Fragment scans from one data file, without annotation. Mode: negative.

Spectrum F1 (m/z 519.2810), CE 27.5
59.0125:100
71.0125:8
73.0281:4
85.0283:4
101.0233:6
113.0233:5
399.2387:21
400.2433:3
417.2491:12

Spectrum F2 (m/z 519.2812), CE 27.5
59.0125:100
71.0126:3
101.0233:3
399.2404:5
417.2480:4

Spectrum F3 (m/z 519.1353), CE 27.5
59.0126:17
71.0124:7
74.0235:4
75.0073:4
85.0283:8
89.0232:5
96.9588:5
113.0235:5
124.0155:30
139.0391:100
160.0396:7
191.0176:4
209.0282:4
327.0897:6
343.1050:4
433.1347:8
475.1443:28
476.1487:6

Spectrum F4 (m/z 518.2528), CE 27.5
78.9578:49
96.9684:7
152.9949:100
171.0056:6
333.2433:3
431.2202:17

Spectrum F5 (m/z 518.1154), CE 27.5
59.0125:13
71.0125:5
108.0206:10
113.0234:4
138.0187:100
139.0221:4
180.0292:3
474.1249:5

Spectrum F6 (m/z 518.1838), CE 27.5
69.9073:4
72.0078:7
75.0187:25
85.0283:6
98.0236:4
99.0076:15
133.0609:100
159.0402:35
176.0670:59
341.1098:4

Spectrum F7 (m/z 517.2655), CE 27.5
59.0125:100
71.0125:4
73.0282:5
101.0232:5

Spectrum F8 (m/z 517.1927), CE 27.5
57.0333:5
59.0125:29
71.0126:28
72.9919:5
75.0075:17
85.0283:28
87.0075:12
89.0232:8
95.0127:6
99.0076:11
103.0025:3
113.0234:39
175.0235:3
187.1123:3
249.0615:18
267.0721:93
268.0762:4
457.1723:3
517.1927:100

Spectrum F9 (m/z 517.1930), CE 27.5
57.0332:4
59.0125:38
71.0126:21
72.9917:4
75.0075:13
85.0283:21
87.0076:9
89.0233:7
95.0126:5
99.0076:9
103.0026:3
113.0233:35
129.0187:3
175.0245:3
205.1225:3
249.0614:19
267.0721:87
268.0750:3
457.1683:4
499.1778:3
517.1927:100

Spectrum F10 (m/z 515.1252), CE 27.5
59.0124:84
68.9470:12
71.0126:44
81.9192:12
85.0281:16
89.0231:67
101.0232:33
113.0231:31
119.0338:17
131.0816:50
142.9978:27
173.1044:16
179.0561:39
280.9690:12
297.6891:13
341.1093:100
371.6954:14
399.3293:15

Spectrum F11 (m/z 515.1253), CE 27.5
59.0125:52
66.0449:16
71.0125:56
89.0234:40
113.0237:17
119.0339:27
131.0819:22
165.1420:18
173.1039:22
297.8958:18
341.1084:100

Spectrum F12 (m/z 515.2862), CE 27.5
59.0125:100
71.0125:16
73.0282:11
83.0126:3
85.0284:4
89.0232:5
101.0233:10
113.0233:4
455.2660:3
473.2744:6
497.2762:7
515.2859:69

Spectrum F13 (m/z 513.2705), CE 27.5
59.0125:100
71.0126:51
73.0282:79
83.0126:21
85.0283:5
89.0233:7
101.0233:50
113.0234:14
143.0344:4
161.0447:6
229.1961:7
261.1856:7
273.1860:54
274.1897:6
291.1966:52
292.1999:6
309.2079:9
471.2587:4
513.2705:36

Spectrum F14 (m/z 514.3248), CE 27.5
61.9870:100

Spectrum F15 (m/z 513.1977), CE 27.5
59.0125:21
71.0126:21
72.9918:5
75.0075:15
85.0282:21
87.0076:7
89.0232:5
95.0125:5
99.0076:8
113.0233:25
139.0754:3
151.0758:5
201.1278:6
203.1064:4
204.1153:8
219.1385:15
245.1178:3
249.0614:35
263.1288:5
267.0721:30
367.1236:5
513.1981:100

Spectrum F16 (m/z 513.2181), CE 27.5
59.0125:73
61.9870:13
71.0125:28
73.0281:10
75.0074:6
85.0283:10
87.0076:8
87.0439:6
89.0232:15
99.0075:6
101.0231:15
113.0232:16
161.0445:5
171.1022:23
172.1048:5
176.9685:24
197.1172:5
199.0967:5
215.1284:100
216.1317:10
253.0922:17
337.1151:9

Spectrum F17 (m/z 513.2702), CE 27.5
59.0125:100
71.0125:22
73.0282:24
83.0126:7
85.0282:5
89.0232:4
101.0233:19
113.0234:6
267.0725:4
291.1966:28
513.2701:49

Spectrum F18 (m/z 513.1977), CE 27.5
57.0332:2
59.0125:16
68.9968:2
71.0126:17
72.9917:4
75.0075:13
85.0283:16
87.0076:5
89.0232:4
95.0127:4
99.0076:8
113.0233:21
175.0240:2
201.1280:7
203.1079:4
204.1150:10
219.1386:12
245.1172:2
249.0614:30
263.1286:7
267.0720:29
513.1977:100

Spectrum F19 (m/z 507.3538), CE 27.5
55.0176:4
57.0332:6
59.0125:32
71.0125:58
72.9917:3
73.0282:18
75.0074:2
83.0125:8
85.0282:29
87.0076:3
89.0232:10
95.0127:5
99.0076:7
101.0232:32
111.0076:4
113.0233:24
119.0337:2
143.0342:2
159.0291:4
161.0447:18
345.3009:9
507.3535:100

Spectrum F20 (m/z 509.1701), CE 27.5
59.0125:9
71.0126:8
73.0283:2
78.9847:6
79.9560:10
80.9639:64
85.0283:3
87.0074:3
94.9796:16
97.0282:2
101.0232:3
106.9796:3
122.9746:3
125.0235:3
134.9749:4
148.9906:7
152.9854:6
164.9854:10
206.9962:3
225.0070:16
509.1696:100

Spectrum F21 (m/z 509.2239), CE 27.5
55.0176:7
57.0332:6
59.0126:100
69.0334:5
71.0126:56
73.0171:6
73.0282:20
75.0073:5
83.0128:12
85.0283:23
89.0233:11
99.0074:11
101.0234:36
113.0236:23
143.0341:5
161.0443:10
273.1699:5
291.1825:12
423.2222:21
465.2336:51
466.2390:11
478.1600:5

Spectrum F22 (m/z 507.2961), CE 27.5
59.0126:3
117.0335:20
119.0492:33
121.0285:4
145.0286:100
146.0319:5
163.0392:21
287.2231:8
415.2490:15
433.2593:19
507.2963:56

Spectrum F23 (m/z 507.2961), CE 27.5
59.0125:4
117.0335:22
119.0492:33
121.0285:4
145.0285:100
146.0319:5
163.0392:21
287.2228:9
415.2488:15
433.2593:19
434.2637:3
507.2961:57

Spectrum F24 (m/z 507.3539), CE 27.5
55.0176:4
57.0332:6
59.0125:26
71.0126:46
72.9917:2
73.0282:14
83.0126:7
85.0282:24
87.0075:2
89.0233:8
95.0127:4
99.0077:7
101.0233:31
111.0076:4
113.0234:20
119.0340:2
125.0232:2
143.0342:2
159.0291:5
161.0447:16
345.3010:7
507.3538:100

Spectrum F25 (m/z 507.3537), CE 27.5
55.0176:5
57.0333:9
59.0125:82
71.0125:97
72.9918:6
73.0282:25
83.0126:12
85.0282:42
87.0077:5
89.0232:42
95.0125:8
99.0075:10
101.0232:71
113.0233:41
119.0340:17
143.0345:5
159.0290:9
161.0446:34
179.0551:4
345.3007:34
346.3035:4
507.3534:100

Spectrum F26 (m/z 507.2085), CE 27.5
59.0125:100
71.0125:42
73.0283:19
78.9578:6
83.0125:6
85.0282:23
89.0230:13
96.9588:5
99.0076:13
101.0232:19
113.0232:24
125.0230:5
131.0339:5
145.0284:5
161.0445:7
165.0177:5
229.7464:5
255.0294:7
289.1667:5
311.0560:10
421.2065:15
463.2187:29

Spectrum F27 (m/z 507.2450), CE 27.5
59.0125:100
71.0126:9
72.9919:4
73.0281:3
85.0283:4
101.0230:5
113.0232:5
121.0286:3
241.0504:6
243.1596:9
345.1341:19
346.1382:4
387.2035:13
405.2121:4
447.2225:6

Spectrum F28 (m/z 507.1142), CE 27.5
57.0332:14
59.0125:32
71.0126:5
83.0127:7
124.0154:9
125.0234:100
137.0237:7
151.0029:10
151.0392:6
152.0107:15
153.0183:7
175.0396:6
178.9980:9
193.0497:6
217.0502:10
259.0605:16
285.0402:28
303.0512:6
417.1194:6
479.1197:26
489.1020:9
507.1123:55

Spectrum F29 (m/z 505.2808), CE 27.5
59.0125:4
117.0335:25
119.0492:33
121.0282:4
145.0285:100
146.0319:4
163.0392:23
285.2069:8
413.2332:15
431.2435:19
505.2806:57

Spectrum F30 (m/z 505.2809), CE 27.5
117.0335:25
119.0492:32
121.0285:4
145.0285:100
146.0320:5
163.0392:23
285.2072:9
413.2330:16
431.2437:19
505.2807:61

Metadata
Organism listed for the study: Sesbania cannabina
Acquired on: Q Exactive
Data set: Reference metabolome of Sesbania cannabina, several tissues, redundant spectra removed
